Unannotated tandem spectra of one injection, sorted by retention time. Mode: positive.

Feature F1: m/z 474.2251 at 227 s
peaks = [(406.2569,100),(407.2585,28),(166.0848,11),(222.1101,10),(408.2331,7),(193.0288,4),(274.1375,4),(345.7231,4),(328.2347,4)]

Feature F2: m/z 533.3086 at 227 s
peaks = [(403.7455,100),(403.2478,73),(150.1314,65),(222.1083,56),(428.1932,47),(406.2621,41),(476.2023,41),(218.0544,39),(247.1014,39),(151.1383,39),(243.0578,36),(505.7029,36),(135.0058,34),(233.0971,34),(347.1635,34),(531.3178,34),(219.1133,33),(511.0094,33),(205.0831,32),(286.0771,32),(142.0842,31),(156.1044,31),(213.0800,31),(411.7251,31),(476.3326,31),(490.2136,31),(350.1763,30),(316.1649,29)]

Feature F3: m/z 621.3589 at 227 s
peaks = [(406.2574,100),(407.2559,59),(366.2626,50),(619.3510,49),(227.1007,41),(144.0904,40),(174.0968,38),(531.3010,38),(351.8462,37),(404.2486,37),(402.2670,36),(430.7123,36),(238.0744,35),(539.1624,35),(176.0315,35),(194.0750,34),(420.2724,34),(619.4200,34),(393.2286,33),(318.1135,33),(427.2140,33),(478.2363,33),(514.3248,33),(274.2198,32),(312.2224,32),(180.1025,31),(354.1300,31),(142.0830,30)]

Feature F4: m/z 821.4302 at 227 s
peaks = [(437.1930,100),(406.2566,97),(436.2326,36),(438.1991,27),(334.1268,27),(407.2559,26),(404.2397,23),(440.2176,19),(439.1948,14),(434.2755,14),(270.0420,13),(442.2102,12),(310.0718,12),(435.2748,11),(390.2253,10),(435.2588,10),(214.0197,9),(311.0809,9),(438.2467,9),(402.2188,9),(222.1070,8),(272.0531,8),(322.1176,7),(438.2930,7),(259.1250,7),(320.1441,7),(336.1162,6),(268.0579,6)]

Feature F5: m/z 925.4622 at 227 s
peaks = [(406.2567,100),(922.0063,16),(542.2343,13),(407.2618,13),(545.3143,11),(923.0119,10),(548.2716,8),(789.5280,7),(306.1333,6),(543.2336,5),(541.2502,5),(546.1921,5),(407.0815,4),(385.2842,4)]

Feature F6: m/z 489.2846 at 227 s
peaks = [(406.2559,100),(403.2532,50),(352.2008,37),(273.1831,33),(368.2323,33),(403.7607,33),(412.2195,33),(200.1359,32),(358.1924,32),(394.2417,32),(252.1169,31),(284.0851,31),(395.2274,30),(179.0029,29),(403.2172,28),(410.2444,28),(222.1214,28),(238.0713,28),(280.0670,28),(212.0242,27),(331.1173,27),(331.8925,26),(428.2441,26),(158.9836,26),(250.0992,26),(255.1649,25),(144.0952,24),(407.2517,24)]

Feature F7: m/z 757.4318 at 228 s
peaks = [(390.2255,100),(391.2288,24),(406.2535,12),(166.0865,5),(407.2610,5),(392.2314,4)]

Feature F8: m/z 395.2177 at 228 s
peaks = [(392.2317,100),(142.0874,76),(182.1221,51),(393.2369,48),(303.1548,43),(144.1084,41),(235.1312,37),(154.0861,35),(348.2517,32),(387.2671,30),(205.1037,27),(200.0999,27),(129.0580,26),(256.0872,26),(167.1484,25),(185.1559,24),(167.0878,24),(200.9730,24),(191.0883,23),(266.0678,23),(352.1863,22),(177.0733,22),(311.6746,22),(330.2061,22),(263.1494,21),(350.2066,21),(194.2083,21),(148.0362,20)]

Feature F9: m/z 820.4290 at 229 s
peaks = [(406.2570,100),(437.1947,82),(434.2844,41),(436.2361,32),(407.2612,21),(434.2535,21),(438.1964,21),(390.2238,16),(435.2493,14),(439.1905,14),(388.2483,13),(422.2541,12),(450.2825,11),(166.0863,11),(435.3008,11),(404.2436,9),(440.2109,9),(435.2902,9),(222.1130,8),(458.2026,8),(453.1732,8),(270.0358,7),(424.1992,7),(256.0615,7),(310.0703,7),(452.2208,6),(439.2523,6),(451.2913,6)]

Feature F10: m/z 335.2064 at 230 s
peaks = [(333.2015,100),(168.1120,43),(262.2212,41),(146.0750,38),(167.1414,37),(231.0006,37),(234.1560,37),(121.1025,36),(274.1153,36),(276.1679,36),(294.1051,36),(299.1970,35),(91.0550,33),(166.0573,33),(185.1535,33),(241.1084,33),(252.1555,33),(209.0861,32),(238.0812,32),(333.2758,32),(247.2043,31),(259.2049,31),(318.2493,31),(107.8509,30),(221.1477,30),(257.2706,30),(268.1956,30),(279.1581,30)]

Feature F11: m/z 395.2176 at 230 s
peaks = [(142.0863,100),(392.2299,89),(393.2277,74),(144.1002,68),(154.1235,41),(182.1189,39),(348.2466,39),(156.0502,36),(203.1096,34),(248.0590,34),(209.1206,31),(210.0974,31),(364.7561,31),(386.1801,31),(235.1334,30),(350.1973,30),(206.1021,29),(357.1551,29),(191.0691,29),(139.0677,28),(179.0434,28),(311.0643,28),(205.0894,27),(126.0928,27),(215.0513,27),(356.2645,27),(366.1339,27),(147.0786,26)]

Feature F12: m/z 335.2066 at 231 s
peaks = [(333.2031,100),(165.1689,93),(135.0478,86),(296.1490,81),(184.9912,77),(155.1048,75),(178.9689,74),(283.0240,70),(177.0895,68),(250.1126,68),(332.3250,68),(321.1058,67),(165.1178,65),(175.1384,65),(190.0448,65),(193.1262,65),(213.1620,65),(165.8754,64),(208.0977,64),(242.0608,64),(221.1211,61),(324.2112,61),(333.1651,61),(223.1166,59),(155.0825,57),(312.1109,57),(208.0403,55),(168.8739,54)]

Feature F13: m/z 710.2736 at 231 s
peaks = [(406.2553,100),(390.2247,50),(407.2569,37),(694.2808,35),(468.2185,31),(256.0801,22),(693.2914,22),(554.2321,21),(692.3002,21),(494.1967,19),(321.1427,18),(626.2386,18),(650.9735,18),(249.0879,17),(388.2708,17),(666.2842,17),(210.0480,16),(367.2568,16),(402.2244,16),(519.3061,16),(332.2054,15),(540.1716,15),(304.1036,15),(340.1537,14),(405.2379,14),(422.1806,14),(495.1879,14),(512.7845,14)]

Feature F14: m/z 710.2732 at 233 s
peaks = [(406.2579,100),(468.2283,43),(390.2257,33),(340.1548,30),(666.2784,26),(495.1850,23),(692.2950,23),(408.2626,22),(613.2446,22),(329.1404,21),(648.2817,20),(343.2199,19),(562.4042,19),(245.1374,19),(283.1640,19),(395.1487,19),(567.2411,18),(294.1079,17),(550.9277,17),(286.1009,17),(226.0378,17),(143.0345,16),(330.1156,16),(167.1432,16),(265.1111,16),(391.2221,16),(229.0689,16),(242.0696,16)]

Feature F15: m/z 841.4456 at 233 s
peaks = [(406.2556,100),(390.2262,85),(474.2423,36),(458.2117,27),(407.2598,23),(391.2250,13),(773.4966,9),(611.3317,7),(366.2567,6),(222.1081,6),(459.2149,5),(317.1104,5),(460.2791,5),(152.9834,5),(408.2644,5),(207.1369,4),(456.2516,4),(461.3596,4),(203.1051,4),(198.0545,4)]

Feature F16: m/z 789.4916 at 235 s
peaks = [(406.2566,100),(404.2418,44),(407.2589,32),(405.2450,13),(390.2235,12)]

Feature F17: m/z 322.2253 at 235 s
peaks = [(263.1612,100),(114.0524,85),(303.1910,47),(320.2307,47),(217.0216,44),(195.0880,42),(179.8851,42),(212.0678,41),(283.1705,36),(289.1772,32),(295.1185,32),(238.1328,31),(262.1304,29),(149.1346,29),(219.1723,28),(242.2707,28),(195.1742,28),(208.1775,28),(304.2276,28),(133.0963,27),(180.1494,27),(127.0139,25),(139.0392,25),(168.1451,25),(224.1751,25),(304.2034,25),(102.9772,25),(95.0835,24)]

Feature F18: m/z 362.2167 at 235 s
peaks = [(193.1594,100),(344.2206,34),(345.2215,19),(290.2094,16),(194.1598,10),(360.2215,6),(291.2159,5),(359.2172,5),(318.2137,5)]

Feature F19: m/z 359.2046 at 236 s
peaks = [(344.2223,100),(357.2019,21),(139.1167,9),(114.0545,9),(201.0913,8),(337.6732,8),(228.1273,8),(182.0423,8),(295.1527,7),(109.0669,7),(144.0976,7),(194.0769,7),(315.6912,7),(95.1026,7),(169.1088,7),(308.1859,7),(95.0793,7),(340.2151,7),(314.1060,6),(205.1031,6),(301.2127,6),(205.0575,6),(190.0387,6),(265.1786,6),(265.9580,6),(283.1036,6),(335.1991,6),(250.1402,6)]

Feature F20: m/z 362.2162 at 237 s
peaks = [(193.1597,100),(344.2213,52),(290.2136,17),(345.2213,16),(194.1627,10),(144.1021,8),(360.2224,8),(142.0845,5),(318.2082,5),(164.0322,4)]

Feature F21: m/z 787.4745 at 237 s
peaks = [(404.2400,100),(406.2557,35),(405.2432,23),(390.2222,17),(166.0853,7),(407.2578,7),(391.2237,5),(222.1116,5),(392.2463,5)]

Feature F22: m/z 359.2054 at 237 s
peaks = [(344.2208,100),(357.2056,18),(341.2072,13),(301.1649,10),(323.2373,10),(322.2312,10),(238.1394,10),(255.1655,10),(257.1219,10),(112.9955,9),(138.0255,9),(305.2110,9),(193.1204,9),(105.0755,9),(146.1037,9),(173.1325,9),(294.1389,9),(178.0517,8),(252.1300,8),(145.9186,8),(247.1666,8),(343.2056,8),(98.9732,8),(135.1193,8),(317.2419,8),(342.1302,8),(345.2366,8),(121.1002,7)]

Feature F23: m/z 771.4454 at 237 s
peaks = [(404.2410,100),(390.2256,85),(391.2277,48),(405.2486,22),(406.2523,18),(392.2398,15),(222.1168,13),(166.0813,11),(420.2422,11),(376.2452,9),(390.2840,8),(636.7322,8),(654.8669,8),(402.2240,8),(403.2620,8),(247.1322,7),(715.1868,7),(344.2236,7),(691.1050,7),(434.2216,7),(441.3021,7),(483.8312,7),(652.7863,7),(159.1169,6),(417.2200,6),(420.2151,6),(653.7626,6),(224.0594,6)]

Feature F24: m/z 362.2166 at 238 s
peaks = [(344.2211,100),(193.1594,57),(345.2238,17),(290.2087,16),(144.1019,9),(194.1623,8),(318.2087,6),(164.0303,5),(247.1873,5),(360.2199,4),(346.2314,4),(142.0838,4)]

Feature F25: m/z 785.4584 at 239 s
peaks = [(404.2400,100),(405.2435,35),(390.2248,26),(406.2557,16),(402.2268,12),(391.2310,11),(418.2176,10),(420.2286,9),(393.2395,6),(419.2136,6),(388.2214,6),(166.0956,5),(207.1371,5),(327.1816,5),(392.2403,5),(222.1128,5),(435.1881,5),(208.0946,5),(446.2460,5),(163.0712,5),(318.1363,4),(546.3198,4),(144.1003,4),(377.2439,4)]

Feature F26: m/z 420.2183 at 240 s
peaks = [(418.2196,100),(306.1332,76),(164.0658,25),(166.0819,23),(362.2345,21),(121.0498,21),(180.0654,20),(250.1077,17),(199.0344,17),(339.1007,15),(240.1050,15),(223.1399,14),(345.2428,14),(180.0134,13),(221.0970,13),(305.2593,13),(167.0836,13),(253.0942,13),(268.7036,13),(336.2637,13),(160.0341,12),(238.1034,12),(340.1823,12),(388.2426,12),(142.0891,11),(222.1201,11),(277.1171,11),(307.1503,11)]

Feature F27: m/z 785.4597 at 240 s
peaks = [(404.2405,100),(405.2437,28),(390.2239,22),(406.2576,16),(407.2641,15),(420.2347,13),(392.2399,9),(402.2246,9),(166.0826,9),(422.2582,9),(783.4720,8),(403.2254,7),(391.2259,6),(163.0761,6),(190.1376,6),(306.1381,6),(410.0941,6),(116.0698,5),(405.0094,5),(275.1269,5),(250.1032,5),(109.0981,5),(220.0894,5),(585.2598,5),(297.2244,4),(344.2233,4),(553.2511,4),(706.8361,4)]

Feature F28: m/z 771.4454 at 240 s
peaks = [(404.2386,100),(390.2294,57),(391.2274,45),(405.2408,40),(406.2537,27),(222.1231,20),(316.1954,19),(418.2279,17),(434.2917,15),(376.2021,15),(392.2335,15),(407.2541,14),(320.2643,12),(419.2417,12),(422.2442,12),(695.4102,11),(215.0654,11),(432.2640,11),(484.2947,11),(665.9915,11),(176.0951,11),(404.1985,10),(306.1116,10),(276.1112,10),(481.1824,10),(163.1116,10),(223.1072,10),(434.2463,10)]

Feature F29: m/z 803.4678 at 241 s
peaks = [(404.2392,100),(405.2417,39),(422.2498,39),(420.2336,23),(306.1288,22),(406.2523,17),(421.2425,7),(423.2549,6),(307.1345,5),(402.2236,5),(408.2304,5),(434.2974,4),(466.2283,4),(436.2324,4)]

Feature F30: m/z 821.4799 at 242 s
peaks = [(422.2504,100),(306.1309,91),(423.2544,44),(307.1351,21),(420.2360,15),(404.2417,9),(222.1057,8),(424.2580,5),(221.1005,5),(421.2338,5),(276.1194,4)]

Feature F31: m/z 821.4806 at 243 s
peaks = [(422.2518,100),(306.1317,78),(423.2540,27),(307.1326,12),(424.2566,7),(420.2350,6),(166.0838,5),(404.2433,4)]

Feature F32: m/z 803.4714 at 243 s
peaks = [(404.2403,100),(405.2437,36),(306.1311,35),(422.2507,28),(406.2561,26),(423.2555,11),(407.2535,9),(402.2255,6),(166.0888,6),(420.2372,5),(307.1354,5),(403.2281,4),(222.1106,4),(408.2363,4)]

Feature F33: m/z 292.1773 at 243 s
peaks = [(273.2155,100),(160.1327,96),(161.1380,53),(277.2185,45),(221.1177,42),(105.0734,39),(185.0936,37),(201.1033,37),(125.0975,36),(230.1633,34),(143.1226,33),(227.1789,32),(169.0596,32),(142.0855,31),(149.0278,31),(207.1426,30),(121.0957,30),(98.0923,29),(201.0575,29),(229.2015,29),(151.1134,28),(102.0869,28),(259.2043,28),(290.1363,28),(220.1277,27),(225.1086,27),(259.0955,27),(166.0903,26)]

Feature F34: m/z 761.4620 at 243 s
peaks = [(306.1326,100),(422.2499,94),(423.2567,25),(307.1359,23),(377.2055,14),(405.2432,13),(390.2289,12),(359.2043,11),(362.2267,10),(404.2421,10),(221.1088,9),(376.2163,9),(344.2237,9),(358.1994,9),(406.2635,9),(376.2458,7),(391.2786,7),(166.0911,7),(142.1105,7),(361.9718,7),(363.2313,7),(250.1045,7),(128.0587,6),(222.1138,6),(365.2609,6),(434.2792,6),(164.0712,6),(374.2354,6)]

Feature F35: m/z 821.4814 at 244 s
peaks = [(422.2527,100),(306.1318,44),(423.2550,24),(307.1342,8),(424.2562,5)]

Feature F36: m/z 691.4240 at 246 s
peaks = [(422.2507,100),(306.1321,98),(292.1888,20),(423.2547,16),(406.2488,12),(424.2495,10),(164.0657,8),(293.1940,7),(221.1070,7),(404.2357,6),(434.2912,6),(357.2179,6),(371.1970,6),(416.1267,5),(308.1345,5),(419.2453,5),(309.1435,5),(227.1127,5),(386.2298,5),(484.5569,5),(262.1174,5),(330.2021,5),(263.1491,4),(351.0667,4),(425.1030,4),(527.2230,4),(250.0960,4),(315.2203,4)]

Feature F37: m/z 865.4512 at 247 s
peaks = [(466.2232,100),(467.2280,23),(306.1320,13),(468.2253,9),(422.2537,6),(465.2152,6),(465.2651,5),(404.2480,4)]

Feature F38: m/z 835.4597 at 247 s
peaks = [(436.2304,100),(438.2316,54),(434.2846,49),(221.1012,42),(422.2502,37),(434.2603,36),(306.1307,34),(253.0910,29),(437.2350,28),(322.1046,27),(164.0691,27),(435.2865,27),(466.2201,19),(364.1725,15),(307.1272,15),(423.2637,14),(362.1601,14),(439.2355,14),(402.2272,14),(222.1114,14),(334.1243,14),(437.1913,13),(374.2714,13),(121.0498,12),(166.0887,12),(250.1068,12),(435.2525,12),(436.3068,11)]

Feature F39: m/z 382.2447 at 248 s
peaks = [(366.2657,100),(142.0869,89),(144.1032,80),(362.2343,41),(308.2244,35),(365.2559,33),(221.1523,32),(380.2429,32),(364.2477,28),(207.1374,28),(306.2137,27),(158.0822,26),(183.1353,25),(239.1620,25),(363.2257,25),(348.2505,24),(167.1416,22),(266.1404,22),(379.2467,21),(193.1565,20),(261.1172,19),(336.2160,19),(197.1026,18),(318.1639,18),(354.2431,18),(367.2686,17),(136.0065,17),(152.0721,17)]

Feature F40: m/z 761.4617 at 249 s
peaks = [(422.2502,100),(306.1322,62),(362.2292,58),(307.1311,27),(423.2540,20),(363.2474,12),(260.1247,11),(364.2379,10),(405.2398,10),(222.1051,9),(221.1050,8),(407.1225,8),(95.0523,8),(404.2393,7),(392.2330,7),(409.2488,7),(236.1418,7),(424.2533,7),(299.9439,7),(396.4077,7),(322.0958,7),(563.7692,7),(166.0813,7),(593.2191,6),(420.2448,6),(655.3251,6),(272.0832,6),(448.2586,6)]

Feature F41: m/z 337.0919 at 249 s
peaks = [(301.2097,100),(335.2218,94),(322.2430,70),(131.0866,67),(144.1074,59),(263.2465,59),(128.0701,58),(101.0064,52),(308.6721,52),(176.1190,50),(255.2163,50),(137.0596,49),(163.0076,49),(208.0314,48),(260.1504,46),(335.1668,45),(116.0742,43),(179.1418,43),(124.9886,42),(231.0760,42),(335.3235,42),(188.9682,40),(236.1724,39),(296.0699,39),(322.0988,39),(140.9863,38),(226.0392,38),(331.2266,38)]

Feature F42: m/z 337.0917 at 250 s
peaks = [(322.2380,100),(335.2172,40),(144.1008,37),(315.0586,26),(201.0263,23),(205.1001,23),(320.2212,23),(215.1089,22),(268.0188,22),(319.1647,21),(299.1548,21),(147.1176,20),(226.0346,20),(236.1291,20),(260.2140,20),(123.0828,20),(142.0854,20),(256.8998,20),(293.0543,19),(299.1898,19),(121.1065,19),(213.0596,19),(334.2598,18),(181.0610,18),(263.1362,18),(235.1000,17),(275.2784,17),(278.1676,17)]

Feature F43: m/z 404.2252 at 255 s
peaks = [(402.2248,100),(164.0649,78),(260.1314,44),(222.1173,44),(337.1023,37),(401.2319,36),(238.1125,35),(388.2484,32),(383.2626,27),(208.1694,26),(373.1824,25),(154.9710,25),(341.1487,25),(376.2132,25),(367.6877,24),(368.2001,24),(182.0776,24),(199.1077,22),(369.1541,22),(152.0010,22),(254.1339,22),(342.6643,22),(126.0452,22),(216.9723,22),(382.2648,22),(323.1910,21),(357.7268,21),(228.0558,21)]

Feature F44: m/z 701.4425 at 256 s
peaks = [(362.2300,100),(363.2334,32),(364.2343,12),(222.1095,10),(390.2292,9),(337.1049,8),(166.0813,7),(406.2563,6),(144.1052,6),(389.1101,6),(315.2327,5),(378.2263,5),(179.1126,5),(176.0709,5),(306.1330,5),(390.2726,4),(339.3505,4),(698.8257,4),(353.2069,4),(316.1800,4),(519.2380,4),(607.1639,4),(142.0847,4),(517.9648,4)]

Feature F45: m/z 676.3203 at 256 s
peaks = [(362.2303,100),(337.1050,56),(363.2335,28),(166.0846,12),(222.1099,7),(220.0898,6),(364.2438,5),(350.2109,5),(338.1113,5),(301.0823,5),(164.0713,4),(277.1143,4),(347.2350,4),(610.8167,4),(142.0882,4),(176.1641,4),(190.0859,4),(219.0462,4)]

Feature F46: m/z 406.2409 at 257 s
peaks = [(404.2413,100),(388.2462,19),(166.0849,19),(121.0500,14),(222.1050,12),(182.0784,12),(238.1025,10),(164.0671,9),(205.1148,9),(180.0727,7),(289.1682,7),(143.0894,7),(151.0702,7),(378.2221,7),(359.2136,7),(382.6925,7),(274.0228,7),(260.1311,6),(298.1686,6),(382.9377,6),(207.0770,6),(191.1432,6),(335.1996,6),(337.1109,6),(142.0893,6),(187.1485,6),(231.1122,6),(373.2243,6)]

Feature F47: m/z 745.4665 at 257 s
peaks = [(406.2563,100),(362.2316,50),(404.2410,49),(407.2568,32),(405.2480,21),(363.2358,17),(364.2421,11),(166.0847,10),(408.2513,10),(388.2456,10),(366.2734,7),(164.0673,6),(389.2435,5),(407.3215,5),(165.0767,4),(738.6964,4),(534.8068,4),(117.9357,4),(402.2305,4)]

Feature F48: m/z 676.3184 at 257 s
peaks = [(362.2290,100),(337.1033,38),(363.2313,28),(166.0815,11),(406.2572,11),(364.2363,10),(434.2796,9),(338.1188,8),(93.0803,8),(325.2434,7),(222.1163,7),(361.2307,7),(536.2110,7),(545.2785,6),(515.6894,6),(190.1597,6),(359.3802,6),(388.2511,6),(634.1443,6),(389.2588,5),(129.9865,5),(291.1338,5),(333.1629,5),(404.2007,5),(309.6761,5),(175.0355,5),(600.3293,5),(152.0658,5)]

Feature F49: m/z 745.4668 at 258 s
peaks = [(406.2572,100),(362.2297,48),(407.2600,36),(404.2396,33),(405.2412,10),(363.2324,9),(388.2447,8),(222.1124,7),(166.0852,6),(364.2427,6),(164.0684,4)]

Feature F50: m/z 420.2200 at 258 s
peaks = [(306.1305,100),(307.1353,27),(222.1112,18),(362.2309,17),(176.0677,15),(318.1316,12),(166.0863,12),(404.2422,10),(374.2311,10),(295.2076,9),(266.1015,8),(154.0359,7),(135.0440,7),(164.0684,7),(366.2730,7),(381.2436,7),(236.1304,6),(372.7283,6),(380.2286,6),(128.0703,6),(143.0917,6),(163.0710,6),(316.1566,6),(402.3033,6),(191.1441,6),(345.1466,6),(364.2540,6),(276.1162,6)]

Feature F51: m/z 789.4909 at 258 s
peaks = [(406.2567,100),(404.2422,40),(448.2670,29),(407.2599,27),(405.2405,21),(388.2455,13),(449.2646,12),(390.2285,9),(420.2337,7),(408.2657,7),(222.1115,6),(406.3432,6),(362.2318,6),(450.2701,6),(447.2948,6),(389.2418,5),(164.0664,5),(348.2657,5),(450.2021,5),(162.0538,4),(217.0774,4),(221.1041,4),(182.9050,4),(416.6752,4),(472.1695,4),(240.0722,4)]

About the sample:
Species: Cyanobacteria
Mass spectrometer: maXis
Preparation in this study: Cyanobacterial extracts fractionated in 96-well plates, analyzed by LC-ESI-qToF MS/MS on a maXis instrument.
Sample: method: LC-ESI-qToF MS/MS, maXis
Title: Cyanobacteria
